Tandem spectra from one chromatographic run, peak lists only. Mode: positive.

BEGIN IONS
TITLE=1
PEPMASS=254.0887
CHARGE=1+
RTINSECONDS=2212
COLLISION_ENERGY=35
77.078 11
97.041 3
103.124 11
124.111 4
129.162 34
132.969 8
155.117 7
165.962 22
167.065 5
168.193 10
172.050 8
177.107 2
180.161 34
184.157 3
198.199 28
206.164 7
208.215 9
210.165 4
211.056 23
218.990 8
226.206 79
238.158 19
239.183 100
240.155 11
END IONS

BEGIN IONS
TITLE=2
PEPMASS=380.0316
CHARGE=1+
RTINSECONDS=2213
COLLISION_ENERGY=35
311.882 100
END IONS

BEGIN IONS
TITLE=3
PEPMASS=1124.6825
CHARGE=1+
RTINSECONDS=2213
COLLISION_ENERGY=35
863.462 3
994.567 8
995.703 6
1037.588 3
1038.745 4
1065.661 100
1066.621 81
1095.622 4
1096.565 3
1105.634 22
1106.629 22
END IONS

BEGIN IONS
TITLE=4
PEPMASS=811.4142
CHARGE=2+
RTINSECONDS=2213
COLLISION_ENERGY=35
308.191 3
456.294 2
666.268 13
679.807 26
680.498 28
681.409 3
722.303 7
723.028 9
727.688 5
728.482 3
736.584 100
737.443 16
780.284 2
788.212 19
788.994 4
793.617 8
801.753 7
994.459 5
1065.493 8
1066.448 4
1164.525 16
1165.578 12
1166.647 4
1221.588 6
1222.547 6
1223.592 2
END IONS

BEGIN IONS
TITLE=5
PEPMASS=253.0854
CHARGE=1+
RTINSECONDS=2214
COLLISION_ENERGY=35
103.057 3
129.169 12
151.116 100
225.034 6
238.131 13
239.173 9
END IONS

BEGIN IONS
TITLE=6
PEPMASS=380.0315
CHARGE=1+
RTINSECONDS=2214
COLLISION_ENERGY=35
311.908 100
END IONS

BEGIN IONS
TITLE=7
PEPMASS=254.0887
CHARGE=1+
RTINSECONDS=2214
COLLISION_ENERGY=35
151.189 81
152.116 100
153.089 4
167.090 5
170.921 2
179.187 2
185.111 4
212.212 6
219.260 11
225.256 2
226.177 4
227.178 2
237.234 15
239.152 36
240.175 4
END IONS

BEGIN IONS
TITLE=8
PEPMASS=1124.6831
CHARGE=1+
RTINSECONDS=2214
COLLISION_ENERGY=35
863.490 3
864.625 2
994.598 7
995.671 6
1037.699 3
1038.606 4
1065.677 90
1066.649 100
1095.563 4
1096.578 4
1105.706 20
1106.648 23
END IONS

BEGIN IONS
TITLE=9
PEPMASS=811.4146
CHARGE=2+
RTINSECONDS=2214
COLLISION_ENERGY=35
666.104 11
666.934 3
679.855 25
680.501 29
722.631 13
727.712 4
728.526 3
736.620 100
737.460 11
780.158 2
788.159 18
789.088 3
793.542 7
801.659 5
994.463 4
1065.500 9
1066.514 3
1164.573 13
1165.565 10
1166.551 3
1221.512 5
1222.519 5
END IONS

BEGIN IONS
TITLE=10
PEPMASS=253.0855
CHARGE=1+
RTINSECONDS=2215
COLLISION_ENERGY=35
129.037 10
151.120 100
152.154 4
225.015 7
238.148 18
239.165 6
END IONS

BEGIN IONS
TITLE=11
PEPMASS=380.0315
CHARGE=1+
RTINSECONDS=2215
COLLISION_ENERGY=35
311.896 100
END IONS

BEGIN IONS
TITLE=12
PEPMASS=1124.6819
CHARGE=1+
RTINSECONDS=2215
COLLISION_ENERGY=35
863.605 3
994.554 7
995.615 6
1037.635 3
1038.742 3
1065.671 100
1066.657 84
1095.566 5
1096.698 3
1105.648 24
1106.627 21
END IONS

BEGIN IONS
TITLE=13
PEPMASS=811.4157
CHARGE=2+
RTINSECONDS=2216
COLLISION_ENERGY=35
308.046 3
538.374 2
666.021 11
666.893 4
671.781 2
679.774 21
680.456 43
681.381 3
722.364 7
723.071 14
728.085 4
736.601 100
737.516 21
788.220 17
789.135 6
792.869 4
793.713 7
801.856 7
994.500 3
995.508 3
1065.510 8
1066.495 5
1067.531 2
1164.594 14
1165.607 16
1166.685 3
1221.550 6
1222.574 7
1223.578 2
END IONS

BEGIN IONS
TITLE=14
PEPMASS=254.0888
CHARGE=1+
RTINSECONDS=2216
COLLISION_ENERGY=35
82.977 2
105.138 4
135.091 7
141.156 2
150.999 100
152.156 71
153.154 6
168.217 2
170.175 3
183.891 5
212.140 5
219.203 23
226.181 9
227.216 3
238.055 11
239.112 36
END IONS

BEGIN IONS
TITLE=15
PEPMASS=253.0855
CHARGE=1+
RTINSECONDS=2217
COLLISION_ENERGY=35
151.178 100
152.132 6
179.210 2
225.088 5
238.161 15
239.063 4
END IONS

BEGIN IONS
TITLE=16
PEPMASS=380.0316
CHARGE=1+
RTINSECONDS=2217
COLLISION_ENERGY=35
311.908 100
END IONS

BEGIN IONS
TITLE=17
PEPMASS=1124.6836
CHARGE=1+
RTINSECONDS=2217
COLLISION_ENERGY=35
863.521 2
864.540 3
898.567 2
994.582 6
995.691 6
1037.698 3
1038.668 4
1065.685 79
1066.629 100
1095.613 2
1096.740 4
1105.661 16
1106.694 26
END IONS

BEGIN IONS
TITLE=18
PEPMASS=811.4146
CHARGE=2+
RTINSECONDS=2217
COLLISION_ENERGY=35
308.265 4
666.213 14
667.095 2
679.847 25
680.707 41
722.646 12
723.484 2
727.491 2
736.580 100
737.466 20
788.082 20
788.939 5
793.198 7
793.981 6
801.778 8
994.378 5
1065.457 8
1066.587 6
1164.558 17
1165.600 12
1166.632 3
1221.620 7
1222.701 7
END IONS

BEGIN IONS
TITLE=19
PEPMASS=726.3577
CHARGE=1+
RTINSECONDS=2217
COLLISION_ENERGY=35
328.997 4
333.222 3
371.392 5
372.329 4
395.159 5
407.414 2
411.284 3
442.239 2
460.562 3
475.370 4
539.426 2
541.320 2
545.270 2
550.180 3
563.306 3
584.329 4
595.428 13
596.567 19
597.805 3
608.229 11
609.275 5
613.378 100
614.568 13
627.378 63
628.546 22
646.495 2
655.663 3
679.122 2
679.872 3
685.481 14
707.384 17
708.188 16
END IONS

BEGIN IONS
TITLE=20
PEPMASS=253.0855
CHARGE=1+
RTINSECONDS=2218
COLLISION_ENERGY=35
103.039 7
129.148 12
151.137 100
152.170 6
177.942 3
185.222 3
197.109 7
198.060 2
209.816 2
225.154 13
238.086 12
238.972 3
251.210 3
END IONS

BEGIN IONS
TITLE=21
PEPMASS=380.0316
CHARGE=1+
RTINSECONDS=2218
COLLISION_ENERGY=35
311.958 100
END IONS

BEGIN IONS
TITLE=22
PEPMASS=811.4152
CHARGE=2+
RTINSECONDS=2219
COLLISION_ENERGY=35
308.242 5
421.250 2
456.222 3
666.113 15
667.012 5
671.431 3
679.849 33
680.490 49
681.463 5
722.710 15
723.648 4
727.761 7
728.428 2
736.301 69
737.024 100
737.981 2
779.994 3
788.115 26
788.890 6
793.216 10
794.093 6
801.745 7
802.653 3
994.370 6
995.532 4
1065.451 6
1066.567 7
1164.512 21
1165.570 20
1166.582 6
1221.620 10
1222.544 7
END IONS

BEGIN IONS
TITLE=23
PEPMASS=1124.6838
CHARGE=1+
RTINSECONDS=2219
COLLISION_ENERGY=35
864.657 2
994.540 6
995.608 7
1037.696 2
1038.666 3
1065.640 64
1066.619 100
1095.580 3
1096.622 4
1105.754 15
1106.646 24
END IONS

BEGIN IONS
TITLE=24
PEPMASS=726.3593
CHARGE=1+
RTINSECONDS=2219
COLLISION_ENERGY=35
332.120 6
333.333 4
340.213 2
357.051 3
360.761 4
371.458 4
414.397 2
465.184 5
485.313 5
487.358 5
500.190 3
529.436 3
537.044 5
554.694 6
564.275 5
575.823 4
584.585 6
591.400 4
594.542 8
595.811 3
596.623 3
597.712 13
602.220 2
608.218 3
609.285 13
613.442 100
614.453 32
627.170 37
628.125 4
628.773 8
629.496 3
631.688 4
655.246 7
667.444 7
707.420 20
708.339 15
END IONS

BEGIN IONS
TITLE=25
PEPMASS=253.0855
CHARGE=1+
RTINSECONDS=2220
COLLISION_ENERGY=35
129.157 12
141.045 3
151.090 100
152.065 7
155.181 4
166.140 3
167.153 5
179.220 3
182.141 5
194.156 4
197.158 4
225.181 6
235.117 2
238.169 12
239.047 3
END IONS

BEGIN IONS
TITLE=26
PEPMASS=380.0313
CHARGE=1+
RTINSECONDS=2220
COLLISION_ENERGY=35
311.901 100
END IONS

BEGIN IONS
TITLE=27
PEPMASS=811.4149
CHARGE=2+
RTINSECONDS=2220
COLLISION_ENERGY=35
308.239 2
439.060 2
538.347 2
665.847 8
666.486 8
679.801 25
680.580 27
722.390 6
723.209 10
727.728 4
728.597 2
736.641 100
737.524 13
788.197 20
789.058 4
792.759 2
793.560 7
801.696 6
994.458 4
1065.428 6
1066.523 5
1164.516 14
1165.611 12
1166.601 2
1221.557 6
1222.560 4
END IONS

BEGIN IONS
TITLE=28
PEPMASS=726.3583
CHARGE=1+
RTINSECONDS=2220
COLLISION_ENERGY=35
284.341 6
333.220 6
361.328 2
371.352 2
385.407 3
415.250 2
423.035 2
433.339 4
445.450 4
469.072 6
496.209 3
545.313 4
553.299 4
564.432 2
565.874 8
568.525 5
584.236 9
596.327 15
596.999 5
608.154 11
609.222 21
611.484 3
612.304 2
613.376 100
614.335 11
622.264 3
627.451 43
628.435 27
678.447 3
685.504 8
694.186 3
707.468 27
708.411 22
END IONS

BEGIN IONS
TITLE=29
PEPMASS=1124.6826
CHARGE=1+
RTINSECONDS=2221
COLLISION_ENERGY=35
863.467 2
864.510 3
994.558 6
995.678 8
1037.891 3
1038.706 2
1065.712 64
1066.648 100
1096.694 5
1105.728 14
1106.669 26
END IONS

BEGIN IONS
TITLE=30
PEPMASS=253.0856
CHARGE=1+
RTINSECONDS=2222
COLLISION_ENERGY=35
129.155 10
151.102 100
152.074 9
164.994 2
169.055 4
225.135 5
238.057 23
243.892 3
END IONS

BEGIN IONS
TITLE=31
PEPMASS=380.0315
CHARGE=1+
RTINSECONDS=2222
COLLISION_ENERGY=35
311.929 100
END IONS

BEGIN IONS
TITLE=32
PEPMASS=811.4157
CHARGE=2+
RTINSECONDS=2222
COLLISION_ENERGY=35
308.222 3
538.268 2
666.141 13
666.996 2
680.097 48
680.920 10
722.706 13
723.621 4
727.781 5
728.691 2
736.633 100
737.541 16
788.159 17
789.077 3
793.545 10
802.100 3
994.442 3
1065.519 5
1066.513 4
1164.537 15
1165.595 12
1166.640 4
1221.571 6
1222.597 6
END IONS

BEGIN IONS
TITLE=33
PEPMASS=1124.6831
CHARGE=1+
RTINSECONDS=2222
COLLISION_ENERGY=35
863.438 2
994.553 7
995.552 6
1037.654 3
1038.707 3
1065.645 75
1066.636 100
1095.650 2
1096.694 4
1105.695 17
1106.680 26
END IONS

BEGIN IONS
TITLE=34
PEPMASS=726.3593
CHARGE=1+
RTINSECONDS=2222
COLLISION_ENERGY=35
251.232 4
332.283 3
333.129 6
341.158 3
352.425 5
364.970 3
371.415 13
415.283 3
431.300 4
443.359 3
474.408 3
541.213 5
553.354 7
554.161 10
563.302 6
564.408 7
583.289 4
591.532 4
596.392 9
608.440 5
609.373 16
613.380 100
614.297 10
627.390 26
628.528 17
637.381 2
644.441 4
656.370 4
676.430 6
682.177 3
683.085 3
685.528 4
703.043 7
704.430 3
707.317 35
708.230 19
END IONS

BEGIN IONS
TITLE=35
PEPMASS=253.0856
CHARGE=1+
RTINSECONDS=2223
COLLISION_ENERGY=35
129.150 9
151.145 100
152.154 3
197.074 4
225.153 6
226.181 5
238.214 10
239.134 2
END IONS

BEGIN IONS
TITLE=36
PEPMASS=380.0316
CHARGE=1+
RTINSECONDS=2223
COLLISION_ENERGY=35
311.968 100
END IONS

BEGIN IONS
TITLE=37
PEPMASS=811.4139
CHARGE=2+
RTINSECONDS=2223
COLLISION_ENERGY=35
308.233 3
666.143 11
667.027 4
680.094 46
680.843 12
722.729 13
723.528 3
727.606 3
728.423 3
736.654 100
737.476 26
787.884 4
788.495 19
793.220 5
793.949 7
801.887 5
994.502 3
995.413 3
1065.531 6
1066.569 6
1164.521 14
1165.595 13
1166.602 4
1221.631 5
1222.664 5
END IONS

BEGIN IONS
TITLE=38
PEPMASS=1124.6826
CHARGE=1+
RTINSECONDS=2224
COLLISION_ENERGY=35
864.658 2
994.661 8
995.648 7
1037.674 3
1038.691 4
1065.697 85
1066.652 100
1095.662 3
1096.724 4
1105.690 18
1106.752 26
END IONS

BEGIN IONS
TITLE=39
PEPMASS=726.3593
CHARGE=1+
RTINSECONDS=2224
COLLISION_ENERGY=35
281.080 3
329.281 7
348.027 3
351.047 3
367.001 3
371.108 2
385.178 3
440.228 4
459.450 3
462.226 2
473.947 2
480.515 2
483.260 3
485.436 7
488.505 2
511.420 3
540.197 2
563.068 6
568.966 2
575.601 4
595.455 3
596.782 8
608.008 6
609.493 8
612.593 7
613.386 100
614.555 6
624.906 3
627.420 34
628.473 5
664.247 4
689.403 3
693.518 2
703.154 5
707.274 23
708.418 14
END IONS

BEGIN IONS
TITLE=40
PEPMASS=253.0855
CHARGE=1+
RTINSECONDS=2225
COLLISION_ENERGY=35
129.033 8
151.117 100
152.142 5
169.101 3
182.197 3
197.144 7
225.245 7
229.218 3
235.284 4
238.082 15
239.051 7
END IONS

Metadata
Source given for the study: Brassica oleracea var. capitata
Instrument: LTQ-FT (Thermo Fisher Scientific)
Sample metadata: organism: Brassica oleracea var. capitata; tissue: leaf; cultivar: Kanroku
Data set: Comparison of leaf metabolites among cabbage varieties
